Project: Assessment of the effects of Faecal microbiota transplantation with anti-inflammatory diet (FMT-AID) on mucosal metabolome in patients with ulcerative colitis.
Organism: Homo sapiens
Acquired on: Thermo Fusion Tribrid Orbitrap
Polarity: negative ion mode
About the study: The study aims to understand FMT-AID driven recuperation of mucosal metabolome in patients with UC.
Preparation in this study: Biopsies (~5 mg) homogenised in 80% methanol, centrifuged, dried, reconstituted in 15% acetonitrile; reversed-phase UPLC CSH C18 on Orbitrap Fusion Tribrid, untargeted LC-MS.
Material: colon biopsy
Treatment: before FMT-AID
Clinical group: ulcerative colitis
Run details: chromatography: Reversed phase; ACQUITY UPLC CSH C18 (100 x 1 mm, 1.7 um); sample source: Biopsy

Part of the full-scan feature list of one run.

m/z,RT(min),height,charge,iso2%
206.0460,6.42,1.0e5,-,-
164.9273,6.42,9.3e4,-,-
197.8080,6.42,7.5e4,-,-
414.2141,6.42,4.9e4,-,-
201.0769,6.42,2.3e4,-,-
148.9497,6.42,2.1e4,-,-
587.0309,6.42,1.9e4,-,-
381.2151,6.42,1.9e4,-,-
482.2017,6.42,1.5e4,-,-
329.8389,6.42,1.5e4,-,-
271.9297,6.42,1.4e4,-,-
181.9472,6.42,1.1e4,-,-
263.0095,6.45,6.8e4,-,-
411.1278,6.45,4.6e4,-,-
261.8513,6.45,3.3e4,-,-
489.5723,6.45,2.9e4,-,-
166.9243,6.45,2.8e4,-,-
172.0980,6.45,2.4e4,-,-
232.9150,6.45,2.2e4,-,-
289.9346,6.45,1.7e4,-,-
616.2961,6.45,1.7e4,-,-
237.9305,6.45,1.5e4,-,-
221.9031,6.45,1.2e4,-,-
164.8361,6.45,1.1e4,-,-
163.8974,6.48,7.2e4,-,-
104.9538,6.48,5.6e4,-,-
233.9309,6.48,5.3e4,-,-
184.9160,6.48,4.9e4,-,-
315.0968,6.48,4.8e4,-,-
193.9520,6.48,2.2e4,-,-
121.9440,6.48,2.1e4,-,-
232.9447,6.48,2.0e4,-,-
154.9187,6.48,1.9e4,-,-
154.9282,6.48,1.8e4,-,-
259.9341,6.48,1.7e4,-,-
161.9136,6.48,1.6e4,-,-
178.0510,6.48,1.6e4,-,-
650.0534,6.48,1.5e4,-,-
252.9038,6.48,1.2e4,-,-
158.9785,6.50,2.2e5,1,-
242.9438,6.50,1.6e5,-,-
310.9315,6.50,6.1e4,-,-
164.9475,6.50,6.0e4,-,-
211.9181,6.50,5.7e4,-,-
201.9062,6.50,3.2e4,-,-
118.9326,6.50,2.4e4,-,-
306.9196,6.50,2.1e4,-,-
203.0926,6.50,1.9e4,-,-
320.0522,6.50,1.7e4,-,-
324.1935,6.50,1.3e4,-,-
528.0958,6.50,1.2e4,-,-
362.9416,6.50,1.2e4,-,-
220.0255,6.50,1.2e4,-,-
316.8751,6.50,1.1e4,-,-
102.9568,6.53,1.6e5,-,-
298.0701,6.53,1.4e5,1,-
119.9469,6.53,6.6e4,-,-
460.1082,6.53,5.5e4,-,-
318.1465,6.53,3.1e4,-,-
135.8947,6.53,2.8e4,-,-
580.1896,6.53,2.4e4,-,-
226.9181,6.53,1.8e4,-,-
166.9751,6.53,1.8e4,-,-
206.9678,6.53,1.8e4,-,-
213.9152,6.53,1.8e4,-,-
121.9045,6.53,1.8e4,-,-
114.9898,6.53,1.5e4,-,-
279.8572,6.53,1.3e4,-,-
446.9068,6.53,1.3e4,-,-
302.8995,6.53,1.1e4,-,-
239.9032,6.56,2.6e5,-,-
132.8678,6.56,1.6e5,-,-
129.9757,6.56,1.6e5,-,-
190.0511,6.56,1.4e5,1,-
252.0881,6.56,1.0e5,1,-
667.0937,6.56,9.2e4,-,-
134.8649,6.56,8.8e4,-,-
316.9483,6.56,6.6e4,-,-
186.9295,6.56,4.3e4,-,-
178.9778,6.56,4.1e4,-,-
328.9042,6.56,3.3e4,-,-
238.9319,6.56,2.8e4,-,-
142.9289,6.56,1.8e4,-,-
201.8893,6.56,1.7e4,-,-
452.9238,6.56,1.6e4,-,-
253.0470,6.56,1.5e4,-,-
83.9308,6.56,1.4e4,-,-
238.9371,6.56,1.3e4,-,-
439.8892,6.56,1.3e4,-,-
207.0148,6.56,1.3e4,-,-
286.1778,6.56,1.2e4,-,-
333.9388,6.56,1.2e4,-,-
170.0458,6.56,1.1e4,-,-
129.9363,6.59,1.8e5,-,-
872.4872,6.59,1.1e5,1,-
119.9075,6.59,5.3e4,-,-
136.8631,6.59,4.4e4,-,-
134.8660,6.59,4.0e4,-,-
227.8945,6.59,3.3e4,-,-
450.0808,6.59,2.8e4,-,-
